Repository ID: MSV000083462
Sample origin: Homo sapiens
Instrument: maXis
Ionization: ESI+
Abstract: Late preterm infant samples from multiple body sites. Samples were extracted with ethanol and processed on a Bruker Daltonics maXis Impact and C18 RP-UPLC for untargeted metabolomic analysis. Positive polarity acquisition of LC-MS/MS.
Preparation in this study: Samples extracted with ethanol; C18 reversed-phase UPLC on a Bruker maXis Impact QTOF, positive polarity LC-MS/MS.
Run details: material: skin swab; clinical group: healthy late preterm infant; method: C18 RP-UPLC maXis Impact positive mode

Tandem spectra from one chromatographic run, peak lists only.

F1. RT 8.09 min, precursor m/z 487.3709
{"mz_values": [485.355, 487.373],
 "intensity_values": [16, 100]}

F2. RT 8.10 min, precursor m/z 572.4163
{"mz_values": [117.095, 133.087, 175.137, 261.115, 313.203, 337.113, 338.117, 365.116, 365.146, 389.260, 429.292, 447.305, 505.362, 563.398, 569.405, 569.881, 570.407],
 "intensity_values": [32, 10, 8, 44, 8, 100, 16, 7, 38, 25, 10, 15, 7, 9, 16, 15, 14]}

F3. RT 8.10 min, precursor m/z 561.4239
{"mz_values": [117.094, 175.139, 261.112, 337.116, 558.395, 559.397],
 "intensity_values": [12, 7, 4, 4, 4, 100]}

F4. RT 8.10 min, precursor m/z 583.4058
{"mz_values": [89.064, 105.035, 117.094, 133.087, 267.166, 337.111, 389.259, 432.284, 580.396, 580.903, 581.314, 581.379, 581.432, 583.407],
 "intensity_values": [1, 1, 1, 1, 1, 2, 1, 1, 2, 1, 2, 2, 1, 100]}

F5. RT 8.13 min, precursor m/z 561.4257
{"mz_values": [87.048, 99.083, 108.085, 117.095, 175.137, 559.397],
 "intensity_values": [8, 5, 6, 9, 12, 100]}

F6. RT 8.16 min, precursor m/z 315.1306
{"mz_values": [105.036, 149.063, 150.066],
 "intensity_values": [38, 100, 11]}

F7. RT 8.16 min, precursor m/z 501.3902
{"mz_values": [261.115, 498.289, 498.379, 499.288, 499.388, 501.389],
 "intensity_values": [3, 5, 3, 3, 38, 100]}

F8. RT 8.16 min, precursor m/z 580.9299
{"mz_values": [133.089, 180.994, 216.993, 235.009, 237.059, 244.993, 263.002, 264.010, 267.156, 319.067, 337.074, 337.113, 365.142, 375.129, 577.894, 579.364],
 "intensity_values": [10, 50, 17, 24, 14, 18, 100, 11, 9, 20, 14, 21, 10, 10, 17, 31]}

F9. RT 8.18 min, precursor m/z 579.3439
{"mz_values": [152.999, 162.983, 180.994, 199.005, 216.994, 219.011, 235.006, 237.059, 244.989, 263.002, 264.005, 291.067, 319.066, 337.080, 375.130, 393.138, 449.206, 576.433],
 "intensity_values": [6, 6, 46, 11, 6, 9, 34, 10, 18, 100, 9, 4, 15, 4, 5, 7, 8, 4]}

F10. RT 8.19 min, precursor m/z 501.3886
{"mz_values": [445.235, 498.300, 498.372, 499.316, 499.386, 501.388],
 "intensity_values": [4, 4, 3, 2, 24, 100]}

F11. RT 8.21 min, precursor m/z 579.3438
{"mz_values": [152.998, 162.983, 180.994, 199.005, 216.995, 219.009, 235.006, 237.059, 244.991, 263.001, 264.004, 281.011, 293.122, 319.065, 337.078, 375.129, 393.141, 449.205],
 "intensity_values": [7, 7, 43, 9, 8, 7, 33, 8, 16, 100, 8, 3, 3, 13, 3, 6, 6, 7]}

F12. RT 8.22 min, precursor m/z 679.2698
{"mz_values": [337.112, 338.115, 365.144, 366.150, 677.496],
 "intensity_values": [53, 13, 100, 21, 5]}

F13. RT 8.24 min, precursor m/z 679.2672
{"mz_values": [337.113, 338.116, 365.145, 366.149, 581.255, 637.317, 677.446, 677.494],
 "intensity_values": [40, 8, 100, 20, 8, 5, 4, 6]}

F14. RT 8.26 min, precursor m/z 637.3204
{"mz_values": [147.120, 239.051, 337.031, 338.034, 393.096, 394.100, 469.131, 525.193, 526.196, 581.257, 582.259, 583.261, 637.320],
 "intensity_values": [8, 3, 29, 4, 35, 6, 5, 29, 8, 100, 31, 6, 38]}

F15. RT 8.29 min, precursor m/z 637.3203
{"mz_values": [147.118, 239.052, 337.031, 338.035, 393.096, 394.100, 469.129, 525.193, 526.193, 581.257, 582.260, 583.259, 637.321],
 "intensity_values": [7, 5, 32, 3, 38, 8, 5, 30, 9, 100, 35, 5, 39]}

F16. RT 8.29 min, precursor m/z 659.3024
{"mz_values": [133.090, 601.323, 639.329, 657.477, 659.305],
 "intensity_values": [4, 4, 3, 11, 100]}

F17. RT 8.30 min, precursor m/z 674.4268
{"mz_values": [337.114, 338.114, 365.145, 367.125, 455.173, 489.349, 581.205, 581.259, 582.258, 637.270, 637.320, 638.315, 671.386, 671.475, 671.894, 674.424],
 "intensity_values": [46, 7, 100, 7, 5, 9, 5, 47, 12, 5, 26, 8, 8, 16, 5, 88]}

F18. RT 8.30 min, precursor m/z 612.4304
{"mz_values": [269.139, 608.887, 609.384, 609.872, 610.352, 610.387, 612.427],
 "intensity_values": [1, 5, 6, 3, 2, 2, 100]}

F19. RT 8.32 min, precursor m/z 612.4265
{"mz_values": [89.058, 99.083, 133.090, 209.057, 265.125, 283.273, 389.182, 608.884, 609.383, 609.885, 610.366, 610.416, 612.427],
 "intensity_values": [1, 1, 1, 1, 1, 1, 1, 5, 6, 2, 2, 2, 100]}

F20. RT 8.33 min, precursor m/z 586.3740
{"mz_values": [108.089, 117.095, 125.002, 133.090, 143.035, 209.066, 265.124, 317.179, 323.097, 357.267, 379.224, 397.233, 401.297, 445.328, 583.418, 583.909, 584.423, 586.368],
 "intensity_values": [5, 7, 7, 6, 4, 10, 5, 4, 7, 7, 7, 5, 7, 8, 23, 11, 11, 100]}

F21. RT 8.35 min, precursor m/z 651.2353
{"mz_values": [337.112, 338.116, 647.489, 648.490, 649.490],
 "intensity_values": [100, 23, 4, 12, 4]}

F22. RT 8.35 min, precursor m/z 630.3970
{"mz_values": [125.002, 133.089, 169.031, 367.122, 401.290, 445.326, 471.335, 489.355, 507.288, 577.397, 603.423, 621.443, 627.431, 628.414, 630.400],
 "intensity_values": [5, 3, 4, 7, 3, 8, 3, 5, 4, 5, 3, 4, 10, 14, 100]}

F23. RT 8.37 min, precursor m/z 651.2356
{"mz_values": [337.112, 338.116, 648.490],
 "intensity_values": [100, 19, 9]}

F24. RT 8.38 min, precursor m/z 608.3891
{"mz_values": [133.090, 209.060, 265.129, 323.094, 339.267, 367.128, 383.283, 445.329, 455.173, 463.247, 489.350, 533.378, 603.419, 605.419, 605.460, 605.913, 606.402, 608.384],
 "intensity_values": [4, 7, 4, 8, 4, 7, 4, 11, 8, 4, 10, 7, 4, 9, 18, 5, 16, 100]}

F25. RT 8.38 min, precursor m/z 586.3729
{"mz_values": [125.003, 133.087, 323.093, 339.263, 367.121, 368.127, 397.240, 401.303, 411.158, 445.323, 481.271, 489.347, 533.383, 582.890, 583.405, 583.899, 584.400, 586.370],
 "intensity_values": [4, 5, 11, 4, 5, 3, 3, 7, 5, 8, 3, 8, 3, 3, 9, 3, 3, 100]}

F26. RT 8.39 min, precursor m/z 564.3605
{"mz_values": [323.090, 339.262, 357.265, 401.297, 445.317, 463.252, 489.352, 507.282, 533.377, 559.387, 560.402, 561.338, 561.430, 562.380, 562.433, 564.356],
 "intensity_values": [5, 5, 11, 15, 8, 5, 6, 6, 9, 6, 5, 5, 21, 5, 7, 100]}

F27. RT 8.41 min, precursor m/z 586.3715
{"mz_values": [125.001, 133.091, 169.032, 177.119, 323.096, 357.264, 367.119, 401.300, 411.154, 445.323, 455.176, 489.353, 533.380, 543.237, 583.395, 583.911, 584.397, 586.371],
 "intensity_values": [4, 5, 4, 4, 8, 7, 6, 6, 4, 9, 3, 11, 4, 4, 9, 6, 20, 100]}

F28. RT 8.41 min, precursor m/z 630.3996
{"mz_values": [89.064, 133.090, 337.114, 367.122, 411.145, 445.320, 471.347, 489.357, 515.364, 533.386, 577.409, 594.353, 621.436, 622.436, 627.427, 627.936, 628.422, 630.398],
 "intensity_values": [4, 8, 4, 4, 5, 5, 4, 6, 4, 12, 7, 4, 8, 4, 15, 9, 22, 100]}

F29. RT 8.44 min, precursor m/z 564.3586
{"mz_values": [125.007, 311.307, 323.098, 337.113, 357.266, 367.122, 383.287, 401.297, 411.147, 445.328, 489.348, 533.372, 559.400, 561.396, 561.441, 561.894, 562.378, 564.355],
 "intensity_values": [5, 5, 6, 6, 7, 13, 5, 9, 6, 7, 6, 6, 5, 8, 11, 6, 20, 100]}

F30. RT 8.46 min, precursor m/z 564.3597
{"mz_values": [133.086, 257.080, 323.092, 357.273, 367.119, 383.288, 401.298, 445.322, 455.170, 489.352, 515.363, 533.390, 551.313, 559.389, 561.392, 561.903, 562.378, 564.358],
 "intensity_values": [6, 3, 7, 4, 4, 4, 9, 13, 5, 6, 5, 6, 3, 4, 8, 6, 17, 100]}

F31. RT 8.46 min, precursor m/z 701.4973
{"mz_values": [310.289, 337.116, 365.137, 687.491, 699.505, 701.497],
 "intensity_values": [1, 2, 2, 3, 2, 100]}

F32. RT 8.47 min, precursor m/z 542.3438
{"mz_values": [125.004, 169.028, 279.063, 295.234, 323.085, 337.109, 357.268, 367.126, 383.286, 401.297, 445.326, 499.204, 533.379, 539.368, 540.366, 542.343],
 "intensity_values": [8, 5, 7, 5, 13, 9, 6, 7, 5, 17, 14, 6, 7, 12, 30, 100]}

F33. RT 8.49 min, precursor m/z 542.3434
{"mz_values": [125.000, 133.089, 169.031, 323.092, 367.120, 401.296, 411.152, 445.323, 455.172, 471.335, 489.357, 499.195, 507.281, 533.380, 539.373, 540.370, 542.341],
 "intensity_values": [7, 7, 6, 8, 7, 14, 7, 17, 7, 5, 7, 7, 5, 7, 10, 19, 100]}

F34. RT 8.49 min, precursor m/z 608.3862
{"mz_values": [115.078, 169.030, 309.285, 310.290, 323.095, 411.147, 445.321, 455.166, 471.335, 489.351, 533.363, 534.380, 577.402, 595.341, 605.414, 605.908, 606.419, 608.383],
 "intensity_values": [6, 5, 48, 15, 4, 5, 6, 5, 5, 6, 4, 5, 6, 6, 18, 7, 14, 100]}

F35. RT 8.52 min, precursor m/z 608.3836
{"mz_values": [133.086, 309.287, 310.288, 323.092, 349.193, 367.123, 445.312, 489.353, 515.371, 533.369, 551.303, 587.256, 595.331, 603.414, 605.418, 605.919, 606.422, 608.383],
 "intensity_values": [6, 28, 8, 6, 6, 10, 6, 12, 6, 7, 8, 5, 5, 5, 23, 11, 16, 100]}

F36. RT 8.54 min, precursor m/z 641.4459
{"mz_values": [117.093, 133.086, 169.035, 177.113, 233.182, 325.205, 326.211, 337.112, 637.915, 638.383, 638.867, 638.938, 639.387, 639.417, 639.906, 641.447],
 "intensity_values": [2, 1, 1, 1, 1, 5, 1, 4, 1, 2, 1, 1, 2, 3, 1, 100]}

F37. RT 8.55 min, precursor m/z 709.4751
{"mz_values": [108.093, 323.093, 337.110, 365.145, 366.146, 367.122, 383.287, 401.299, 445.323, 446.328, 489.344, 507.277, 705.934, 706.421, 707.432, 707.507, 707.928, 709.480],
 "intensity_values": [3, 9, 4, 67, 18, 7, 4, 6, 17, 5, 4, 4, 3, 3, 26, 18, 10, 100]}

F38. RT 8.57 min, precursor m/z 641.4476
{"mz_values": [117.093, 175.138, 325.209, 331.214, 337.114, 389.266, 447.298, 505.341, 563.377, 637.905, 638.383, 638.435, 639.402, 639.898, 641.448],
 "intensity_values": [1, 1, 1, 1, 1, 1, 1, 1, 1, 1, 1, 1, 1, 1, 100]}

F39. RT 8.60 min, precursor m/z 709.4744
{"mz_values": [323.091, 337.114, 365.143, 366.146, 367.121, 383.289, 401.296, 402.312, 445.324, 446.330, 489.348, 705.941, 706.378, 707.427, 707.501, 707.919, 709.478],
 "intensity_values": [9, 3, 47, 15, 5, 2, 12, 2, 12, 5, 3, 3, 3, 16, 12, 6, 100]}

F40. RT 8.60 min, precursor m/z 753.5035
{"mz_values": [323.091, 339.255, 367.123, 383.286, 401.300, 411.140, 445.270, 445.323, 446.327, 489.346, 507.287, 533.375, 749.975, 750.482, 751.465, 751.533, 753.505],
 "intensity_values": [2, 2, 6, 3, 6, 2, 2, 13, 2, 4, 2, 2, 3, 2, 4, 7, 100]}

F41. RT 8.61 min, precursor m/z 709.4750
{"mz_values": [87.049, 117.091, 323.096, 337.113, 339.258, 357.265, 365.141, 366.142, 367.122, 383.281, 401.297, 445.323, 446.331, 705.932, 707.434, 707.505, 707.930, 709.476],
 "intensity_values": [2, 2, 8, 7, 2, 2, 49, 8, 7, 4, 16, 8, 3, 3, 9, 9, 6, 100]}

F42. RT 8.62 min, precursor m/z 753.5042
{"mz_values": [323.099, 337.118, 367.120, 368.128, 383.284, 401.299, 445.322, 446.326, 489.347, 507.283, 750.472, 751.455, 751.530, 751.959, 753.503],
 "intensity_values": [3, 2, 8, 2, 2, 4, 13, 2, 2, 2, 2, 5, 8, 2, 100]}

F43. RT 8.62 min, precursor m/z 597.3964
{"mz_values": [169.029, 574.396, 574.902, 594.356, 595.372, 597.403],
 "intensity_values": [7, 10, 6, 6, 15, 100]}

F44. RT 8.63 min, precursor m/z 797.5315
{"mz_values": [133.088, 323.094, 337.106, 367.119, 383.284, 401.295, 411.151, 427.312, 445.323, 446.320, 489.346, 490.346, 507.287, 525.289, 551.313, 794.535, 795.565, 797.530],
 "intensity_values": [2, 6, 2, 7, 2, 4, 5, 1, 8, 2, 5, 1, 2, 2, 2, 2, 6, 100]}

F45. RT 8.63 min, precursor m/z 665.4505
{"mz_values": [136.064, 323.095, 339.254, 357.263, 401.296, 445.321, 481.265, 663.403, 663.482, 663.898, 665.451],
 "intensity_values": [4, 5, 3, 4, 20, 9, 3, 20, 22, 15, 100]}

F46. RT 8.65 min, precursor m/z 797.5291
{"mz_values": [323.098, 337.109, 357.268, 367.125, 383.284, 401.293, 411.149, 445.322, 446.320, 489.353, 507.279, 533.379, 795.488, 795.556, 797.530],
 "intensity_values": [4, 2, 2, 4, 2, 4, 4, 8, 1, 4, 3, 2, 3, 5, 100]}

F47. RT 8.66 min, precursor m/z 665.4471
{"mz_values": [136.071, 323.093, 337.111, 339.256, 357.267, 365.143, 401.292, 402.299, 445.321, 463.250, 661.902, 662.492, 662.928, 663.300, 663.398, 663.484, 663.892, 665.451],
 "intensity_values": [2, 9, 2, 5, 8, 4, 12, 4, 7, 3, 2, 3, 3, 2, 13, 21, 8, 100]}

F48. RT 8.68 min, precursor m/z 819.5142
{"mz_values": [89.062, 133.088, 141.165, 169.028, 337.109, 365.142, 816.509, 817.488, 817.556, 819.513],
 "intensity_values": [2, 2, 2, 1, 2, 2, 1, 1, 3, 100]}

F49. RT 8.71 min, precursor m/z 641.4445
{"mz_values": [89.061, 133.081, 325.203, 326.206, 337.112, 637.914, 638.405, 639.389, 639.898, 641.444],
 "intensity_values": [3, 3, 7, 2, 13, 4, 3, 5, 3, 100]}

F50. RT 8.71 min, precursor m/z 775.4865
{"mz_values": [89.064, 133.085, 141.164, 177.114, 257.088, 337.115, 771.980, 772.945, 773.475, 773.550, 775.484],
 "intensity_values": [3, 2, 2, 2, 2, 1, 3, 1, 2, 5, 100]}

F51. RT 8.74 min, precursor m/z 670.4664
{"mz_values": [117.092, 157.105, 325.205, 337.110, 389.257, 447.292, 667.440, 667.525, 667.907, 668.429, 668.528, 670.469],
 "intensity_values": [2, 1, 1, 1, 1, 1, 5, 4, 1, 2, 3, 100]}

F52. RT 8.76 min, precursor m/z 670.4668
{"mz_values": [115.079, 117.094, 157.103, 175.137, 186.129, 365.151, 389.274, 447.302, 667.088, 667.452, 667.527, 667.959, 668.384, 668.431, 668.528, 670.469],
 "intensity_values": [1, 1, 1, 1, 1, 1, 1, 1, 1, 3, 3, 1, 1, 1, 1, 100]}

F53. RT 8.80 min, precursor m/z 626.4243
{"mz_values": [479.001, 541.017, 622.042, 623.044, 623.387, 623.425, 623.502, 624.040, 626.422],
 "intensity_values": [3, 8, 5, 100, 4, 4, 4, 26, 59]}

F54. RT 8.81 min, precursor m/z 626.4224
{"mz_values": [477.006, 478.998, 540.016, 541.015, 542.015, 603.417, 622.043, 623.043, 623.426, 624.048, 626.422],
 "intensity_values": [3, 5, 5, 6, 4, 4, 4, 100, 7, 22, 56]}

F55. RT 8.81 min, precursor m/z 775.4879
{"mz_values": [85.104, 141.162, 177.112, 337.115, 415.257, 772.475, 773.389, 773.513, 773.555, 775.484],
 "intensity_values": [2, 2, 2, 4, 2, 2, 3, 2, 4, 100]}

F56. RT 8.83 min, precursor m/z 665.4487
{"mz_values": [117.093, 279.066, 295.233, 313.246, 323.094, 339.256, 357.267, 358.269, 389.261, 401.296, 419.221, 437.231, 447.299, 481.273, 505.350, 662.441, 663.475, 665.448],
 "intensity_values": [4, 6, 3, 4, 9, 4, 16, 4, 3, 13, 2, 5, 2, 2, 3, 2, 12, 100]}

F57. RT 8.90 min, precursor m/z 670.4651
{"mz_values": [115.078, 186.130, 359.275, 407.203, 667.089, 667.449, 668.437, 670.465],
 "intensity_values": [2, 2, 2, 3, 2, 10, 5, 100]}

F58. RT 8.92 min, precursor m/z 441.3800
{"mz_values": [109.105, 121.103, 123.121, 135.112, 149.096, 261.229, 287.243, 438.510, 439.512, 441.380],
 "intensity_values": [5, 5, 5, 4, 7, 4, 12, 55, 28, 100]}

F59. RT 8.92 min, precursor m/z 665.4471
{"mz_values": [146.984, 279.066, 295.228, 313.233, 323.091, 337.109, 357.266, 358.271, 365.144, 375.196, 393.207, 401.292, 437.240, 445.317, 662.431, 662.934, 663.474, 665.446],
 "intensity_values": [3, 7, 3, 5, 7, 2, 15, 3, 3, 2, 3, 8, 4, 2, 2, 2, 12, 100]}

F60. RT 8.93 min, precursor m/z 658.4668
{"mz_values": [115.077, 185.117, 233.176, 313.198, 329.189, 337.110, 387.245, 388.248, 445.283, 447.302, 503.329, 619.421, 621.425, 643.463, 655.444, 655.944, 656.446, 656.950],
 "intensity_values": [24, 8, 5, 4, 4, 8, 6, 4, 7, 8, 9, 5, 4, 5, 100, 58, 38, 8]}

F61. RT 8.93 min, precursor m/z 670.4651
{"mz_values": [325.200, 365.143, 666.928, 667.081, 667.454, 667.522, 668.455, 668.960, 670.466],
 "intensity_values": [3, 7, 3, 4, 23, 3, 11, 9, 100]}

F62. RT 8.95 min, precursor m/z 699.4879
{"mz_values": [117.093, 175.137, 184.077, 215.148, 311.302, 313.197, 337.108, 389.254, 447.301, 505.346, 563.389, 679.475, 696.430, 697.436, 699.488],
 "intensity_values": [1, 1, 2, 1, 1, 1, 1, 1, 1, 1, 1, 1, 1, 1, 100]}

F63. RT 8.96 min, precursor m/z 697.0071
{"mz_values": [117.093, 176.135, 186.127, 233.179, 331.213, 337.110, 389.254, 447.303, 505.342, 563.386, 621.426, 679.463, 693.446, 695.442],
 "intensity_values": [100, 35, 77, 37, 36, 67, 46, 60, 41, 59, 60, 72, 57, 43]}

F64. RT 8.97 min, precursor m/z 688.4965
{"mz_values": [117.092, 157.109, 157.122, 175.135, 186.126, 233.178, 255.161, 313.204, 331.213, 389.256, 447.299, 448.303, 505.341, 563.384, 621.427, 622.428, 679.472, 680.476],
 "intensity_values": [74, 25, 31, 70, 47, 31, 37, 39, 53, 82, 100, 23, 56, 60, 57, 42, 32, 21]}

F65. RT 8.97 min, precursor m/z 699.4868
{"mz_values": [117.094, 157.103, 175.135, 184.076, 186.127, 233.178, 313.203, 371.247, 389.254, 390.267, 447.301, 505.338, 563.388, 621.432, 679.470, 697.512, 699.487],
 "intensity_values": [2, 1, 1, 2, 1, 1, 1, 1, 1, 1, 2, 1, 1, 1, 1, 1, 100]}

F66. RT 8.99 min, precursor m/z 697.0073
{"mz_values": [117.094, 157.107, 175.134, 186.128, 255.163, 313.204, 331.216, 389.259, 390.265, 447.297, 505.339, 563.385, 564.388, 621.423, 679.463, 693.419, 693.486, 695.471],
 "intensity_values": [72, 80, 51, 84, 44, 47, 38, 100, 31, 72, 59, 88, 44, 51, 38, 31, 48, 77]}

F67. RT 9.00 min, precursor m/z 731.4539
{"mz_values": [141.166, 169.032, 728.491, 731.453],
 "intensity_values": [2, 2, 2, 100]}

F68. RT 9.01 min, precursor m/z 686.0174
{"mz_values": [115.077, 117.093, 157.103, 157.125, 175.136, 186.130, 233.179, 313.204, 331.212, 371.241, 389.255, 429.288, 447.298, 505.343, 563.385, 621.426, 679.466, 680.466],
 "intensity_values": [27, 93, 32, 28, 57, 34, 31, 39, 22, 19, 77, 19, 100, 76, 75, 55, 39, 26]}

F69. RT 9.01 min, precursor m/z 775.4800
{"mz_values": [337.110, 775.482],
 "intensity_values": [4, 100]}

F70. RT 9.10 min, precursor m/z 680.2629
{"mz_values": [108.087, 337.110, 338.114, 365.142, 366.145, 381.389, 382.393, 645.638, 646.639, 677.455, 677.956, 678.460],
 "intensity_values": [3, 45, 9, 100, 19, 17, 5, 15, 7, 6, 6, 3]}

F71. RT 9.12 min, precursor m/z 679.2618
{"mz_values": [175.136, 337.109, 338.112, 365.141, 366.144, 367.145, 381.390, 645.640, 646.648, 677.457],
 "intensity_values": [3, 53, 13, 100, 25, 4, 11, 7, 4, 6]}

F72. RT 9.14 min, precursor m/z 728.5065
{"mz_values": [117.093, 157.105, 175.136, 186.127, 331.209, 389.247, 447.296, 505.337, 724.471, 724.976, 725.502, 725.786, 725.847, 725.968, 726.178, 726.518, 726.859, 728.509],
 "intensity_values": [1, 1, 1, 2, 1, 1, 1, 1, 1, 5, 10, 1, 7, 1, 7, 2, 1, 100]}

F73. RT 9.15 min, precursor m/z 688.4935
{"mz_values": [115.077, 117.091, 173.119, 175.135, 233.177, 369.222, 387.238, 389.252, 445.287, 447.297, 661.967, 684.462, 684.966, 685.385, 685.465, 685.966, 686.474],
 "intensity_values": [12, 6, 5, 3, 5, 3, 6, 4, 4, 5, 7, 5, 100, 3, 78, 27, 7]}

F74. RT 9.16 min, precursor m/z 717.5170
{"mz_values": [117.093, 157.107, 175.134, 186.127, 233.179, 313.204, 331.215, 371.243, 389.257, 447.301, 448.299, 503.327, 505.343, 506.342, 563.381, 564.391, 621.427, 679.468],
 "intensity_values": [100, 17, 54, 35, 31, 22, 35, 18, 80, 68, 16, 16, 83, 23, 43, 21, 47, 41]}
